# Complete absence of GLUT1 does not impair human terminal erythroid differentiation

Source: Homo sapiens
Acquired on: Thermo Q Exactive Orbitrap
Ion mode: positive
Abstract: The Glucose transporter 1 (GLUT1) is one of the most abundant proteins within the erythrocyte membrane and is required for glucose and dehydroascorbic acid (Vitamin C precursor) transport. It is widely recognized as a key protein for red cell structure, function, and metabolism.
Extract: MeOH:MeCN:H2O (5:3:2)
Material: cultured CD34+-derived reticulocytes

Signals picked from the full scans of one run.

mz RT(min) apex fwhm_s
154.982 0.81 2.8e4 8
651.141 0.81 2.0e4 2
234.097 0.82 5.2e4 5
171.026 0.82 2.5e4 8
291.064 0.82 2.0e4 4
107.071 0.82 1.6e4 4
99.014 0.82 2.3e4 10
113.116 0.82 1.7e4 2
137.096 0.82 1.5e4 7
306.093 0.83 1.4e5 7
470.143 0.83 1.4e5 6
328.075 0.83 5.2e4 8
263.088 0.83 5.2e4 6
330.058 0.83 4.7e4 4
277.032 0.83 3.7e4 19
344.049 0.83 3.6e4 5
629.160 0.83 3.0e4 4
366.096 0.83 2.8e4 5
172.992 0.83 2.6e4 7
352.117 0.83 2.6e4 6
298.570 0.83 2.6e4 5
358.047 0.83 2.4e4 6
174.991 0.83 2.1e4 5
129.935 0.83 1.5e4 7
396.143 0.84 1.4e5 6
615.153 0.84 3.9e4 5
401.061 0.84 3.4e4 15
90.092 0.84 3.0e4 62
204.187 0.84 2.8e4 2
238.071 0.84 2.3e4 6
191.048 0.84 2.1e4 6
359.106 0.84 1.8e4 3
418.125 0.84 1.8e4 4
334.043 0.84 1.7e4 4
200.201 0.84 1.3e4 7
131.034 0.84 2.7e4 6
142.967 0.84 2.0e4 13
68.998 0.85 2.3e4 5
129.018 0.86 2.4e5 9
210.061 0.86 1.9e5 9
175.024 0.86 1.5e5 9
139.003 0.86 1.5e5 9
147.029 0.86 1.0e5 8
320.091 0.86 1.0e5 6
193.034 0.86 9.5e4 8
204.187 0.86 3.0e4 2
282.930 0.86 1.8e4 3
342.073 0.86 1.7e4 4
462.057 0.86 1.7e4 3
389.110 0.86 1.6e4 7
113.096 0.86 1.5e4 8
111.008 0.86 9.7e4 9
313.064 0.86 6.5e4 7
410.122 0.86 6.2e4 7
157.013 0.86 5.7e4 8
130.982 0.86 4.9e4 10
287.980 0.86 3.6e4 9
446.083 0.86 3.6e4 8
158.045 0.86 2.5e4 9
242.982 0.86 2.1e4 13
291.950 0.86 1.9e4 8
158.092 0.86 1.7e4 4
112.972 0.87 2.1e4 8
125.964 0.87 1.2e4 3
291.082 0.88 8.4e4 9
142.959 0.89 1.8e4 51
113.116 0.89 1.6e4 5
113.035 0.89 1.4e4 6
153.998 0.89 7.8e4 12
99.014 0.89 2.4e4 3
344.090 0.90 1.1e5 8
129.091 0.90 1.5e4 3
139.075 0.90 1.3e4 5
299.061 0.90 1.1e4 3
123.044 0.91 1.3e5 10
73.029 0.91 3.9e4 11
204.063 0.91 1.7e4 5
158.977 0.91 1.4e4 3
121.065 0.91 1.3e4 3
420.179 0.91 1.3e4 3
109.065 0.91 1.1e4 3
136.076 0.92 2.7e5 7
165.055 0.92 2.3e5 6
147.044 0.92 6.2e4 6
349.117 0.92 5.4e4 4
288.118 0.92 4.0e4 10
119.049 0.92 3.1e4 4
102.100 0.92 1.4e4 6
437.133 0.93 2.6e4 5
646.044 0.93 1.5e4 4
169.086 0.93 1.4e4 5
503.150 0.94 4.9e4 4
111.056 0.94 2.3e4 60
257.247 0.94 1.7e4 16
71.086 0.94 1.5e4 2
631.074 0.94 1.3e4 23
97.040 0.94 1.3e4 47
440.096 0.94 1.2e4 3
428.036 0.94 2.6e5 54
582.157 0.94 1.7e5 9
